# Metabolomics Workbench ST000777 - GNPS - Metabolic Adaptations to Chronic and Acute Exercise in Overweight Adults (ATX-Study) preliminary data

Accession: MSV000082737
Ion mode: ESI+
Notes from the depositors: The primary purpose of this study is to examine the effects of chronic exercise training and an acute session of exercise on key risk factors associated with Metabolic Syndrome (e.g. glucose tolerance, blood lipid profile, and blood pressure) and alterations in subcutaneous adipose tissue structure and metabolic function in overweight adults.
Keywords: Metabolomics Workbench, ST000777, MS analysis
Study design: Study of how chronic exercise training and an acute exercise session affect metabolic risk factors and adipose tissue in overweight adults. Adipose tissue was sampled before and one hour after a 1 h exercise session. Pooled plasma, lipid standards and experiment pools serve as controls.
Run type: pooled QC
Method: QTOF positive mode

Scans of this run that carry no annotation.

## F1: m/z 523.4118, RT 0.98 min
mass=105.0703;height=15.32 mass=106.0705;height=5.98 mass=266.1040;height=5.17 mass=386.1513;height=4.15 mass=386.1638;height=6.23 mass=506.2274;height=100.00

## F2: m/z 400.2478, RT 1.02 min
mass=73.0314;height=6.45 mass=88.1132;height=100.00 mass=121.0648;height=6.23 mass=271.1552;height=17.98 mass=339.9814;height=10.44 mass=383.2762;height=40.65 mass=400.2503;height=70.70

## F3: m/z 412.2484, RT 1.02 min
mass=83.0878;height=16.36 mass=100.1119;height=49.93 mass=359.2821;height=2.48 mass=395.3054;height=10.41 mass=412.2479;height=100.00

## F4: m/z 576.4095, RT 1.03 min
mass=89.0634;height=3.63 mass=133.0830;height=1.67 mass=233.1939;height=2.94 mass=277.2159;height=11.22 mass=447.2758;height=2.04 mass=518.3242;height=10.96 mass=559.3831;height=18.79 mass=576.4064;height=100.00

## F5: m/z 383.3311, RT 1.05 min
mass=130.9342;height=28.91 mass=172.9737;height=5.22 mass=180.9776;height=5.34 mass=271.1602;height=13.09 mass=301.1423;height=84.72 mass=322.9955;height=32.13 mass=323.0958;height=10.71 mass=383.3334;height=100.00

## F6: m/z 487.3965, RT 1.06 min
mass=93.0723;height=11.34 mass=434.3720;height=36.75 mass=452.3781;height=100.00

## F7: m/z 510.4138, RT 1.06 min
mass=119.0875;height=6.94 mass=375.1073;height=5.36 mass=375.1310;height=15.38 mass=415.1553;height=8.45 mass=415.1697;height=9.58 mass=439.3472;height=4.64 mass=457.3651;height=11.07 mass=475.3645;height=4.82 mass=475.3883;height=12.66 mass=493.2112;height=100.00
mass=493.3918;height=6.14 mass=510.4080;height=5.00

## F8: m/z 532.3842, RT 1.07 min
mass=86.0994;height=4.53 mass=89.0608;height=3.84 mass=104.1113;height=10.38 mass=121.0589;height=2.68 mass=133.0870;height=0.94 mass=177.1154;height=2.17 mass=209.1175;height=2.35 mass=277.2179;height=2.71 mass=473.2034;height=22.75 mass=515.3320;height=1.85
mass=515.3678;height=13.84 mass=532.3784;height=100.00

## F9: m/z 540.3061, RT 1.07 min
mass=146.9848;height=4.84 mass=481.2209;height=17.50 mass=481.2468;height=17.50 mass=523.3935;height=13.68 mass=540.3122;height=100.00

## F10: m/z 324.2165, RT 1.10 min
mass=104.9949;height=9.56 mass=149.0243;height=15.19 mass=279.0879;height=5.20 mass=279.1561;height=44.17 mass=324.2130;height=100.00

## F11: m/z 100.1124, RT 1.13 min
mass=55.0569;height=100.00 mass=83.0866;height=73.14 mass=100.1138;height=77.78

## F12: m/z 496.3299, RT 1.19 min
mass=104.1076;height=6.02 mass=184.0763;height=12.67 mass=185.0803;height=11.37 mass=478.3149;height=9.68 mass=496.3262;height=100.00

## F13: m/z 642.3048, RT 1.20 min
mass=104.1039;height=1.40 mass=343.1915;height=13.37 mass=523.2077;height=11.00 mass=526.2258;height=4.73 mass=526.2873;height=1.58 mass=582.2683;height=14.09 mass=582.2940;height=34.35 mass=642.3057;height=100.00

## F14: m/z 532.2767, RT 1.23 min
mass=104.1077;height=7.51 mass=125.0017;height=4.11 mass=473.1991;height=38.01 mass=515.3581;height=16.10 mass=515.3665;height=12.52 mass=532.2763;height=100.00

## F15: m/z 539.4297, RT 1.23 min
mass=104.1063;height=67.33 mass=162.9470;height=34.17 mass=240.1044;height=31.12 mass=455.1918;height=100.00 mass=499.2279;height=59.81 mass=502.2536;height=30.01 mass=502.3343;height=97.51 mass=509.7782;height=75.59 mass=521.4271;height=91.71

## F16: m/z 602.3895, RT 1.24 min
mass=184.0742;height=9.90 mass=526.3320;height=4.24 mass=544.3430;height=100.00

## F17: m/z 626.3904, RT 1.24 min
mass=104.1095;height=5.64 mass=184.0757;height=14.40 mass=550.3319;height=14.95 mass=564.3062;height=7.78 mass=568.3446;height=100.00 mass=609.4620;height=4.04 mass=626.3951;height=7.10

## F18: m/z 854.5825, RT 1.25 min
mass=104.1078;height=0.96 mass=177.1280;height=1.25 mass=335.2571;height=0.57 mass=483.2524;height=1.38 mass=542.3162;height=2.19 mass=544.3395;height=0.73 mass=566.3188;height=2.98 mass=837.5710;height=10.88 mass=851.8581;height=1.83 mass=854.5887;height=100.00

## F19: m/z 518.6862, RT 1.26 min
mass=104.1125;height=13.68 mass=143.1533;height=24.05 mass=143.1590;height=16.04 mass=146.9863;height=32.50 mass=184.0719;height=100.00 mass=337.2592;height=36.93 mass=455.3305;height=42.89 mass=459.2390;height=93.36 mass=483.3593;height=73.64 mass=500.3108;height=44.96

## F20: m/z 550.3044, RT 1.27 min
mass=104.1082;height=15.34 mass=119.0914;height=4.10 mass=491.2776;height=100.00 mass=533.2454;height=86.80 mass=533.2707;height=69.44

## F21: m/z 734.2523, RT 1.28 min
mass=616.1731;height=100.00 mass=674.2175;height=18.51 mass=734.2534;height=12.94

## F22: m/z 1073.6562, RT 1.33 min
mass=483.2503;height=8.28 mass=520.3440;height=16.10 mass=521.3439;height=3.63 mass=526.3561;height=3.90 mass=527.3516;height=4.39 mass=542.3257;height=37.82 mass=544.3398;height=11.02 mass=558.2944;height=5.52 mass=566.3207;height=11.49 mass=616.1773;height=3.16
mass=1015.6855;height=5.41 mass=1061.6552;height=42.19 mass=1062.6481;height=3.46 mass=1073.6475;height=100.00

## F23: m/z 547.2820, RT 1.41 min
mass=59.0627;height=6.84 mass=86.0967;height=4.89 mass=104.1071;height=9.98 mass=105.1093;height=4.24 mass=124.9992;height=6.73 mass=184.0723;height=100.00 mass=185.0741;height=24.06 mass=383.1335;height=5.89 mass=529.3298;height=11.25 mass=529.3530;height=21.34
mass=530.3755;height=17.90 mass=547.2753;height=63.93

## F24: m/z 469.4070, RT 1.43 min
mass=135.0819;height=6.57 mass=151.1153;height=6.95 mass=263.2307;height=6.88 mass=291.2306;height=18.62 mass=349.1686;height=50.58 mass=349.3434;height=33.03 mass=367.3513;height=17.61 mass=367.3787;height=28.46 mass=397.3375;height=22.54 mass=405.3820;height=11.39
mass=409.2246;height=11.43 mass=415.3593;height=100.00 mass=433.3584;height=11.35 mass=433.3722;height=61.79

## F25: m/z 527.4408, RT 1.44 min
mass=59.0648;height=12.65 mass=104.1058;height=7.59 mass=162.9492;height=4.07 mass=184.0745;height=17.11 mass=292.2016;height=2.72 mass=319.1847;height=5.69 mass=455.1885;height=3.40 mass=468.2749;height=5.75 mass=497.7729;height=4.15 mass=510.3177;height=21.00
mass=510.3434;height=5.40 mass=527.4399;height=100.00

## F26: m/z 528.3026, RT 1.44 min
mass=59.0653;height=3.96 mass=104.1079;height=1.58 mass=313.2627;height=0.91 mass=387.2765;height=8.80 mass=387.2922;height=20.14 mass=510.2716;height=2.33 mass=510.2924;height=1.17 mass=510.3131;height=2.33 mass=528.3067;height=100.00

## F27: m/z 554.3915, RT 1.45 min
mass=184.0737;height=25.56 mass=478.3309;height=5.54 mass=496.3393;height=100.00 mass=554.3915;height=17.60

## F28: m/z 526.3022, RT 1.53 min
mass=119.0847;height=26.09 mass=466.1469;height=100.00 mass=483.2420;height=52.54 mass=483.2597;height=39.39 mass=509.3842;height=70.82 mass=518.3042;height=40.80 mass=518.3219;height=13.60

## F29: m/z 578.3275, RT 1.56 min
mass=104.1060;height=5.30 mass=104.1168;height=3.18 mass=518.3151;height=9.47 mass=520.3318;height=16.60 mass=578.3314;height=100.00

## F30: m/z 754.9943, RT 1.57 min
mass=104.1090;height=4.21 mass=184.0715;height=8.56 mass=459.2479;height=13.99 mass=478.3221;height=5.08 mass=496.3418;height=76.86 mass=497.3428;height=12.52 mass=518.3226;height=100.00 mass=519.3287;height=7.06 mass=754.9882;height=42.72

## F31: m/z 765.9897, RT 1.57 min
mass=459.2453;height=23.57 mass=518.3202;height=100.00 mass=519.3256;height=11.50 mass=765.9834;height=65.62

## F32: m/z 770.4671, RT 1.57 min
mass=104.1139;height=1.10 mass=184.0728;height=2.94 mass=478.3356;height=7.10 mass=496.3269;height=16.88 mass=496.3529;height=13.26 mass=518.3199;height=2.46 mass=770.4702;height=100.00

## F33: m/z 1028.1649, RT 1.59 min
mass=459.2491;height=2.64 mass=496.3431;height=4.94 mass=497.3490;height=10.17 mass=510.3657;height=5.57 mass=518.3186;height=11.36 mass=991.6718;height=7.76 mass=992.6497;height=3.49 mass=992.6829;height=6.21 mass=1013.6257;height=5.89 mass=1013.6465;height=3.53
mass=1013.6676;height=9.03 mass=1014.6421;height=15.71 mass=1015.6292;height=3.54 mass=1028.1591;height=100.00

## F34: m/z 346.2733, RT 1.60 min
mass=98.9851;height=45.65 mass=174.9913;height=30.18 mass=176.9862;height=17.41 mass=196.0401;height=4.69 mass=199.1068;height=4.73 mass=214.0570;height=7.70 mass=251.0018;height=5.81 mass=252.9977;height=32.74 mass=284.0230;height=9.41 mass=302.0222;height=8.87
mass=302.0356;height=6.93 mass=329.0067;height=100.00 mass=329.0859;height=11.58 mass=346.2723;height=46.31

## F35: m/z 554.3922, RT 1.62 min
mass=184.0734;height=12.90 mass=478.3292;height=6.49 mass=496.3403;height=100.00 mass=554.3918;height=15.43

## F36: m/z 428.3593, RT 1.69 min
mass=85.0302;height=2.23 mass=88.1141;height=5.04 mass=100.1128;height=7.88 mass=102.1289;height=9.04 mass=121.0638;height=6.89 mass=165.0953;height=5.52 mass=177.1203;height=2.14 mass=209.1162;height=2.59 mass=271.1547;height=38.31 mass=299.1458;height=13.31
mass=383.2853;height=5.26 mass=411.2588;height=2.18 mass=411.3149;height=3.27 mass=428.3641;height=100.00

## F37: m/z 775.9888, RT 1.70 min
mass=104.1100;height=3.00 mass=313.2758;height=2.31 mass=475.2098;height=1.42 mass=485.2620;height=1.44 mass=515.3087;height=7.04 mass=528.3073;height=1.88 mass=528.3414;height=1.88 mass=541.8365;height=1.14 mass=545.3428;height=1.52 mass=557.1698;height=1.54
mass=616.1338;height=1.22 mass=616.1672;height=13.37 mass=617.1688;height=5.68 mass=775.9883;height=100.00

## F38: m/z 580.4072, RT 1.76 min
mass=184.0734;height=12.22 mass=504.3482;height=6.27 mass=522.3565;height=100.00 mass=580.4097;height=15.66

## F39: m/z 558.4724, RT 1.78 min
mass=147.1194;height=4.85 mass=189.1580;height=7.07 mass=207.1749;height=16.15 mass=225.1822;height=10.22 mass=245.2280;height=7.09 mass=263.2347;height=25.02 mass=281.2483;height=100.00 mass=299.2584;height=31.69 mass=317.2666;height=74.32 mass=487.4036;height=11.35
mass=505.4189;height=19.25 mass=523.4417;height=37.89 mass=541.4467;height=44.21 mass=558.4679;height=59.57

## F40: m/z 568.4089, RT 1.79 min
mass=104.1097;height=4.81 mass=184.0741;height=26.29 mass=509.2619;height=12.12 mass=510.3557;height=100.00 mass=568.4136;height=20.13

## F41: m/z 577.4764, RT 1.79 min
mass=104.1089;height=0.66 mass=183.1370;height=3.50 mass=478.1987;height=5.65 mass=517.3698;height=4.41 mass=522.3692;height=2.95 mass=559.4760;height=9.17 mass=577.4832;height=100.00

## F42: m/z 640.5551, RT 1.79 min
mass=100.1111;height=32.44 mass=502.3689;height=5.38 mass=523.3471;height=21.97 mass=545.3409;height=16.83 mass=577.4842;height=43.29 mass=580.4000;height=100.00 mass=605.3815;height=23.63

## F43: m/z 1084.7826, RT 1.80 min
mass=485.2612;height=6.46 mass=544.3376;height=100.00 mass=1084.7740;height=60.21

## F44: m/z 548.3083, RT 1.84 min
mass=86.0948;height=3.39 mass=104.1090;height=7.49 mass=124.9988;height=3.17 mass=184.0732;height=31.70 mass=365.3103;height=1.42 mass=489.2397;height=24.49 mass=530.3549;height=6.78 mass=530.3755;height=4.12 mass=531.3633;height=2.41 mass=548.3148;height=100.00

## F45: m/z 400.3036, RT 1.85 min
mass=73.0338;height=7.00 mass=88.1153;height=36.91 mass=89.0599;height=7.73 mass=121.0633;height=18.03 mass=133.0852;height=20.17 mass=165.0792;height=6.32 mass=165.0928;height=10.53 mass=177.1080;height=4.36 mass=271.1510;height=63.43 mass=271.1653;height=16.20
mass=327.1967;height=26.68 mass=355.2014;height=9.27 mass=383.2796;height=100.00 mass=400.3074;height=7.10

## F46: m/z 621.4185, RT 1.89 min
mass=104.1053;height=0.83 mass=184.0720;height=5.39 mass=341.1803;height=1.75 mass=458.1962;height=1.74 mass=502.2316;height=3.54 mass=505.2830;height=1.22 mass=517.1952;height=1.64 mass=522.3465;height=2.27 mass=522.3582;height=4.64 mass=522.3743;height=1.65
mass=561.1988;height=4.50 mass=561.2920;height=4.28 mass=561.3756;height=0.86 mass=621.4108;height=100.00

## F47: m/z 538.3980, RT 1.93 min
mass=283.0424;height=6.81 mass=467.3969;height=9.72 mass=473.2539;height=5.13 mass=478.1807;height=8.36 mass=480.3464;height=100.00 mass=503.4148;height=30.52 mass=521.4205;height=45.17 mass=532.3405;height=6.74 mass=538.3987;height=17.74

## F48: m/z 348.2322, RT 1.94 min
mass=98.9844;height=56.74 mass=119.0852;height=100.00 mass=174.9955;height=6.54 mass=176.9898;height=24.66 mass=245.1375;height=7.74 mass=252.9995;height=31.45 mass=254.9940;height=15.78 mass=331.0005;height=80.32 mass=331.2021;height=40.48 mass=348.2292;height=41.50

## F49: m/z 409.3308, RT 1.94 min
mass=57.0749;height=56.35 mass=71.0887;height=22.19 mass=151.0773;height=32.35 mass=165.0910;height=22.56 mass=177.0967;height=46.71 mass=181.0868;height=11.81 mass=219.1317;height=25.97 mass=307.2346;height=100.00

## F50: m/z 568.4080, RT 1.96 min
mass=184.0731;height=14.20 mass=492.3451;height=7.64 mass=510.3558;height=100.00 mass=568.4087;height=11.71

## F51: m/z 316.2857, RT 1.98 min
mass=87.0458;height=8.72 mass=88.1131;height=0.99 mass=102.0935;height=1.59 mass=195.9153;height=1.47 mass=230.2501;height=2.00 mass=256.2646;height=20.85 mass=256.9565;height=2.53 mass=267.2379;height=0.86 mass=281.2576;height=1.54 mass=298.2695;height=0.91
mass=299.2558;height=5.35 mass=316.2856;height=100.00

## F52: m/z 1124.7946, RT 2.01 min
mass=473.2653;height=7.36 mass=530.3582;height=10.80 mass=532.3364;height=100.00 mass=1124.8088;height=71.04

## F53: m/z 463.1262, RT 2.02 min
mass=88.1137;height=28.01 mass=281.0411;height=100.00

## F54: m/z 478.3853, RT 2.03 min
mass=88.0792;height=6.77 mass=88.1125;height=48.56 mass=222.0816;height=4.30 mass=295.1929;height=2.48 mass=297.1275;height=4.98 mass=450.2085;height=23.49 mass=460.1805;height=12.39 mass=478.3900;height=100.00

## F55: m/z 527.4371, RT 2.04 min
mass=59.0643;height=13.15 mass=184.0708;height=2.81 mass=186.0810;height=7.42 mass=423.1653;height=14.93 mass=467.2888;height=8.97 mass=469.2337;height=2.25 mass=510.4144;height=7.03 mass=527.4349;height=100.00

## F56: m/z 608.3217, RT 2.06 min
mass=104.1095;height=2.57 mass=162.9493;height=4.15 mass=277.2069;height=1.08 mass=445.1901;height=1.37 mass=445.2035;height=2.06 mass=489.2282;height=1.44 mass=492.2810;height=7.21 mass=548.2989;height=6.47 mass=548.3315;height=6.09 mass=573.4266;height=0.78
mass=573.4553;height=3.11 mass=591.4642;height=10.28 mass=608.3235;height=100.00

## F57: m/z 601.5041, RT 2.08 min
mass=179.1238;height=8.01 mass=345.2107;height=100.00 mass=345.2427;height=11.12 mass=415.2519;height=15.24 mass=416.2448;height=6.10 mass=416.2596;height=15.25 mass=437.2404;height=18.76 mass=481.2272;height=9.84 mass=497.2482;height=10.00 mass=497.3473;height=6.67
mass=519.3322;height=17.05 mass=541.2670;height=13.92 mass=541.3392;height=6.96 mass=541.3638;height=10.44

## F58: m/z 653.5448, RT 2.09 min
mass=59.0632;height=9.43 mass=295.1832;height=0.54 mass=375.2178;height=1.22 mass=533.3382;height=0.73 mass=549.2956;height=3.69 mass=573.4387;height=3.01 mass=593.3307;height=3.07 mass=653.5449;height=100.00

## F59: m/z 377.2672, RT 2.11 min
mass=256.9638;height=100.00 mass=274.9741;height=4.66 mass=317.0195;height=6.91 mass=377.2650;height=90.26

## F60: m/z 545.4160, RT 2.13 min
mass=104.1082;height=3.30 mass=184.0746;height=2.17 mass=339.3069;height=1.31 mass=340.2885;height=3.84 mass=485.1123;height=1.56 mass=485.2716;height=3.52 mass=485.2904;height=1.56 mass=486.2662;height=23.07 mass=486.2935;height=1.17 mass=487.2799;height=2.35
mass=527.4159;height=3.26 mass=545.4158;height=100.00
